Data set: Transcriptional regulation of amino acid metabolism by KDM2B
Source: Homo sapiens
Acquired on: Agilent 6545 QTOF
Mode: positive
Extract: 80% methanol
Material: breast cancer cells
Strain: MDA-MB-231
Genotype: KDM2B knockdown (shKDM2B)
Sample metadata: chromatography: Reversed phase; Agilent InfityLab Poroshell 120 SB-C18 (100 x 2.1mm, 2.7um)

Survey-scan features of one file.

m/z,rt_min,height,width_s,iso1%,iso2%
669.7756,7.73,2.0e5,8,-,-
613.1892,7.73,1.9e5,4,-,-
757.2298,7.74,3.6e5,8,-,-
980.7018,7.74,2.2e5,5,-,-
1130.5876,7.75,1.6e6,4,120,-
646.3399,7.75,1.5e6,4,21,-
905.4739,7.75,1.4e6,5,-,-
904.4705,7.75,1.3e6,6,-,-
1131.3428,7.75,1.3e6,4,-,-
753.8945,7.75,1.1e6,6,44,-
648.9120,7.75,9.3e5,7,-,-
567.9233,7.75,8.9e5,6,-,-
907.8727,7.75,8.4e5,8,-,-
566.4242,7.75,7.8e5,4,-,-
1130.3398,7.75,7.7e5,4,-,-
648.7672,7.75,7.5e5,7,-,-
757.0626,7.75,7.4e5,8,-,-
568.0483,7.75,7.3e5,6,-,-
908.2727,7.75,7.3e5,8,-,-
649.0535,7.75,7.3e5,8,-,-
568.1737,7.75,7.1e5,6,-,-
567.7980,7.75,7.0e5,7,50,-
647.1987,7.75,6.9e5,6,-,-
756.8945,7.75,6.3e5,8,-,-
649.1975,7.75,4.9e5,7,-,-
503.0442,7.75,4.1e5,4,69,-
566.5499,7.75,4.0e5,4,-,-
907.6715,7.75,3.7e5,7,-,-
908.6721,7.75,3.6e5,7,-,-
1134.8375,7.75,3.4e5,8,73,-
1134.5893,7.75,3.2e5,7,50,-
649.3399,7.75,3.2e5,7,-,-
910.6757,7.75,2.2e5,8,-,-
980.4985,7.75,2.2e5,5,-,-
911.0756,7.75,2.2e5,8,-,-
592.3121,7.75,2.1e5,4,-,-
568.4241,7.75,2.1e5,4,-,-
757.3944,7.75,2.1e5,6,-,-
569.7997,7.75,1.9e5,6,-,-
650.9123,7.75,1.8e5,8,-,-
651.0563,7.75,1.7e5,8,-,-
700.7869,7.75,1.6e5,4,-,-
948.6879,7.76,1.5e6,6,-,-
647.0541,7.76,1.3e6,4,-,-
1184.8568,7.76,1.3e6,6,20,-
947.6863,7.76,1.3e6,6,-,-
677.9225,7.76,1.2e6,6,-,-
789.9075,7.76,1.1e6,6,75,-
677.2066,7.76,1.0e6,6,28,-
1184.6080,7.76,9.9e5,6,117,-
1185.3562,7.76,8.8e5,6,-,-
593.4332,7.76,7.1e5,4,-,-
678.0670,7.76,6.7e5,5,-,-
323.6862,7.76,5.0e5,5,39,-
503.2662,7.76,4.3e5,6,-,-
503.1548,7.76,3.5e5,5,-,-
1184.3585,7.76,3.4e5,6,-,-
527.0525,7.76,3.3e5,4,70,-
648.6257,7.76,3.3e5,7,-,-
593.5597,7.76,3.1e5,4,-,-
527.1632,7.76,3.0e5,6,-,-
756.5596,7.76,2.4e5,8,72,-
260.1488,7.76,1.9e5,15,-,-
817.2492,7.76,1.7e5,6,-,-
592.6828,7.77,1.2e6,4,11,-
252.5745,7.77,4.4e5,11,-,-
527.2743,7.77,3.8e5,5,-,-
567.6730,7.77,3.8e5,6,-,-
114.0914,7.77,3.0e5,8,-,-
139.0750,7.77,1.8e5,209,-,-
610.0636,7.77,1.8e5,4,-,-
793.0751,7.78,7.2e5,7,-,-
910.8764,7.78,2.7e5,7,-,-
680.2077,7.78,2.4e5,6,-,-
595.3079,7.78,2.1e5,6,-,-
578.6761,7.78,1.9e5,5,-,-
951.2864,7.80,1.3e6,7,12,-
908.0737,7.80,9.7e5,7,-,-
951.6879,7.80,6.8e5,7,-,-
756.7276,7.80,6.1e5,6,-,-
908.4731,7.80,5.2e5,8,-,-
793.4090,7.80,2.9e5,6,-,-
576.3136,7.80,2.3e5,3,88,-
911.2758,7.80,2.1e5,6,-,-
795.5765,7.80,2.1e5,7,-,-
513.7821,7.80,2.0e5,4,47,-
650.7704,7.80,1.9e5,6,-,-
569.5497,7.80,1.9e5,7,-,-
908.8737,7.80,1.8e5,7,-,-
213.1591,7.80,1.6e5,21,-,-
951.0861,7.81,1.0e6,6,23,-
951.4870,7.81,1.0e6,6,-,-
584.9323,7.81,8.9e5,4,91,-
679.7807,7.81,6.2e5,6,-,-
951.8895,7.81,6.0e5,7,-,-
594.9320,7.81,5.8e5,8,-,-
679.9228,7.81,5.6e5,7,-,-
950.8899,7.81,5.6e5,6,-,-
595.0581,7.81,4.7e5,6,-,-
792.5746,7.81,4.2e5,8,222,-
